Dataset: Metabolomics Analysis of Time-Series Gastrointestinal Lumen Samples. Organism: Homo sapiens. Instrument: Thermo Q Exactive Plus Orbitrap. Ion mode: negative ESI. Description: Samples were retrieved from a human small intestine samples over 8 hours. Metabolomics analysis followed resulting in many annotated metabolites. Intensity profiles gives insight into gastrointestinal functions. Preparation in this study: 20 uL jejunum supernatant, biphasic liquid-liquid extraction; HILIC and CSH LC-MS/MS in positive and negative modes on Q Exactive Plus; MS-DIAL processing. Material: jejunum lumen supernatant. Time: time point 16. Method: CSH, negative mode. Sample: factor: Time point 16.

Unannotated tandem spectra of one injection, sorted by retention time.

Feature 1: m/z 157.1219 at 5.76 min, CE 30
{75.0071, 6}; {93.0521, 5}; {96.9749, 3}
{98.9375, 15}; {113.0959, 3}; {113.9247, 65}
{157.1218, 100}

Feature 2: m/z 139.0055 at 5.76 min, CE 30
{71.6611, 3}; {74.7130, 3}; {79.5691, 3}
{95.2456, 3}; {96.9585, 100}; {139.0056, 31}

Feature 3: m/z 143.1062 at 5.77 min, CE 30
{102.0198, 43}; {113.0270, 44}; {143.1059, 100}

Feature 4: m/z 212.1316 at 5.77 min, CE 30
{92.0489, 32}; {134.0265, 5}; {136.0421, 21}
{140.9998, 33}; {146.0959, 45}; {148.1116, 100}
{156.0108, 21}

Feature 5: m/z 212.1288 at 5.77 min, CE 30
{92.0489, 33}; {134.0263, 6}; {136.0422, 24}
{140.9998, 36}; {146.0959, 50}; {148.1115, 100}
{156.0109, 24}

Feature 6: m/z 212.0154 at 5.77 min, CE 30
{92.0489, 29}; {93.0329, 5}; {134.0261, 5}
{136.0421, 26}; {140.9998, 35}; {146.0959, 48}
{148.1116, 100}; {156.0107, 20}

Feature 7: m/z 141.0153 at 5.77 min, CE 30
{72.9558, 77}; {74.1821, 67}; {104.5012, 81}
{108.0363, 100}

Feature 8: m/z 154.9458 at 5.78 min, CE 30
{72.9914, 5}; {85.0419, 1}; {89.8740, 1}
{95.0476, 1}; {102.0110, 1}; {154.9458, 100}

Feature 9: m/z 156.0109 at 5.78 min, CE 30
{78.9717, 2}; {79.9794, 3}; {92.0490, 49}
{116.8672, 1}; {153.1878, 1}; {156.0109, 100}

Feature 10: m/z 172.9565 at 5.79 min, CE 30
{76.9684, 2}; {154.9458, 100}; {154.9766, 1}
{172.9564, 20}

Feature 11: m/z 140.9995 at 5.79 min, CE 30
{73.1688, 97}; {74.9508, 91}; {95.1390, 100}

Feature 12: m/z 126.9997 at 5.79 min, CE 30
{80.2391, 84}; {89.2280, 89}; {103.8733, 100}

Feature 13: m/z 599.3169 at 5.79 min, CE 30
{318.0070, 20}; {343.8764, 18}; {352.7441, 17}
{493.2610, 100}

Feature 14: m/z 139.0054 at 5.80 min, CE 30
{84.6068, 5}; {96.9585, 100}; {118.8662, 5}
{139.0057, 24}

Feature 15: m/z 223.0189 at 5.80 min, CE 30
{95.0713, 5}; {116.9717, 6}; {131.0132, 5}
{141.0153, 100}; {201.2090, 7}

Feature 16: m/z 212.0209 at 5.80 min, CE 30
{92.0489, 30}; {134.0265, 5}; {136.0422, 25}
{140.9999, 35}; {146.0959, 48}; {148.1116, 100}
{156.0110, 20}; {197.0723, 6}

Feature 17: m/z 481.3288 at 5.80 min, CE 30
{75.9274, 79}; {119.8478, 89}; {203.0473, 100}
{269.9455, 85}; {345.7320, 87}

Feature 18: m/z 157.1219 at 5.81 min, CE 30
{75.0072, 5}; {93.0524, 5}; {96.9752, 3}
{98.9375, 20}; {113.0953, 3}; {113.9248, 75}
{114.9243, 2}; {114.9333, 3}; {152.1031, 3}
{157.1219, 100}

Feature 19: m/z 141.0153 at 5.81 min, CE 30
{73.3782, 82}; {96.9802, 87}; {97.3113, 95}
{135.3656, 100}

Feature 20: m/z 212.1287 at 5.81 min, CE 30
{92.0490, 31}; {134.0267, 6}; {136.0423, 21}
{140.9998, 34}; {146.0959, 51}; {148.1115, 100}
{156.0108, 23}

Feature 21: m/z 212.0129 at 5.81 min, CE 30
{92.0489, 29}; {134.0259, 5}; {136.0420, 25}
{140.9997, 30}; {146.0959, 49}; {148.1116, 100}
{156.0110, 25}; {212.0110, 7}

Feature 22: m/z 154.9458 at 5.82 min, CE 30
{72.9915, 4}; {119.3353, 1}; {154.9458, 100}

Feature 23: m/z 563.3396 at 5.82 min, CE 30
{199.1149, 2}; {493.2615, 100}; {563.3422, 4}

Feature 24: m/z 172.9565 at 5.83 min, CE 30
{76.9683, 2}; {154.9458, 100}; {172.9564, 20}

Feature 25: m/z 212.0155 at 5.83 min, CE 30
{92.0489, 33}; {134.0271, 5}; {136.0421, 22}
{140.9999, 30}; {146.0959, 47}; {148.1116, 100}
{156.0109, 20}

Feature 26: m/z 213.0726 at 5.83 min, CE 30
{92.0489, 17}; {93.0522, 20}; {136.0424, 16}
{137.0459, 10}; {140.9998, 16}; {142.0034, 19}
{147.0994, 49}; {148.1114, 7}; {149.1150, 100}
{156.0109, 7}; {157.0146, 12}

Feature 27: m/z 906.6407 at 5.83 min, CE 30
{96.9585, 18}; {101.0233, 1}; {203.0437, 1}
{287.2888, 1}; {311.7864, 1}; {540.2848, 1}
{568.2790, 1}; {906.6326, 100}

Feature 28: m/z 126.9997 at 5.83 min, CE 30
{70.5773, 90}; {95.7188, 100}

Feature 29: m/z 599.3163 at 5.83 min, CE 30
{103.7427, 7}; {156.8300, 8}; {183.6040, 10}
{493.2625, 100}; {563.3359, 17}

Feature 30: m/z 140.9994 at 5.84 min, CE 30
{81.5445, 100}; {121.8717, 99}; {121.8816, 87}

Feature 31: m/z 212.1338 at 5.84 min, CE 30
{92.0489, 31}; {134.0265, 5}; {136.0422, 25}
{140.9998, 32}; {146.0959, 49}; {148.1116, 100}
{156.0109, 24}

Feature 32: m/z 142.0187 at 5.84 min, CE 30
{133.7840, 100}

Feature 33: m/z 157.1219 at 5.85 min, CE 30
{75.0072, 3}; {89.0226, 3}; {93.0525, 4}
{96.9746, 3}; {98.9374, 13}; {113.9246, 59}
{151.0736, 2}; {157.1219, 100}

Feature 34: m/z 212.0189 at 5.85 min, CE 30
{92.0490, 37}; {136.0421, 25}; {141.0000, 32}
{146.0959, 48}; {148.1116, 100}; {156.0110, 22}

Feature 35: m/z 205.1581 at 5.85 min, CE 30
{138.8480, 2}; {176.0284, 1}; {205.1585, 100}

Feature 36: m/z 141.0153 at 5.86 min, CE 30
{83.0424, 91}; {89.4448, 76}; {111.3084, 100}
{119.8192, 92}

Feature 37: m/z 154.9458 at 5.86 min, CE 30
{72.9914, 5}; {92.0487, 1}; {136.1136, 1}
{154.9458, 100}

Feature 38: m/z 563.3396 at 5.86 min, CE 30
{201.2023, 1}; {493.1776, 2}; {493.2614, 100}
{563.3359, 4}

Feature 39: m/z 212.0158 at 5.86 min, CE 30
{92.0490, 29}; {136.0422, 24}; {140.9999, 35}
{146.0961, 43}; {148.1116, 100}; {156.0109, 22}

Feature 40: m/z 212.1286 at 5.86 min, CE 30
{92.0490, 33}; {134.0267, 5}; {136.0421, 19}
{140.9998, 33}; {146.0959, 44}; {148.1116, 100}
{156.0109, 23}

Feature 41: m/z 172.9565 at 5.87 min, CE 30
{76.9683, 2}; {154.9156, 1}; {154.9458, 100}
{154.9843, 1}; {172.9564, 20}

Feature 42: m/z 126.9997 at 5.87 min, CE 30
{80.2219, 100}; {121.3880, 89}; {121.7819, 80}

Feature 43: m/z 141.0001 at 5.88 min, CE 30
{87.9858, 91}; {112.1645, 100}

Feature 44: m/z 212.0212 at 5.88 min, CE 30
{92.0489, 29}; {134.0266, 5}; {136.0424, 21}
{141.0000, 34}; {146.0959, 49}; {148.1116, 100}
{156.0110, 20}; {197.7879, 6}; {212.0242, 10}

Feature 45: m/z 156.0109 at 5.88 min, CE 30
{78.9716, 2}; {79.9796, 1}; {92.0490, 47}
{156.0109, 100}

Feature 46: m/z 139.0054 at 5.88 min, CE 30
{96.9585, 100}; {105.1169, 4}; {126.0667, 4}
{139.0057, 33}

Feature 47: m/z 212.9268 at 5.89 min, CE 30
{92.0493, 15}; {93.0523, 18}; {136.0422, 13}
{137.0451, 7}; {140.9996, 11}; {142.0034, 22}
{147.0993, 48}; {148.1114, 9}; {149.1150, 100}
{156.0108, 10}; {157.0140, 15}

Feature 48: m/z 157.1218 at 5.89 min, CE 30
{75.0073, 8}; {93.0526, 11}; {96.9744, 3}
{98.9378, 14}; {110.9798, 2}; {113.9246, 62}
{157.1217, 100}

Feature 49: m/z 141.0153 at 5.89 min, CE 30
{73.2645, 90}; {83.9066, 81}; {84.5683, 85}
{100.5088, 90}; {120.6703, 86}; {124.8765, 100}

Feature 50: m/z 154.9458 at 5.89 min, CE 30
{72.9914, 4}; {79.9559, 1}; {154.9458, 100}

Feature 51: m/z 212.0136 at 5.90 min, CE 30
{92.0489, 34}; {136.0423, 25}; {140.9999, 37}
{146.0958, 49}; {148.1116, 100}; {156.0108, 23}
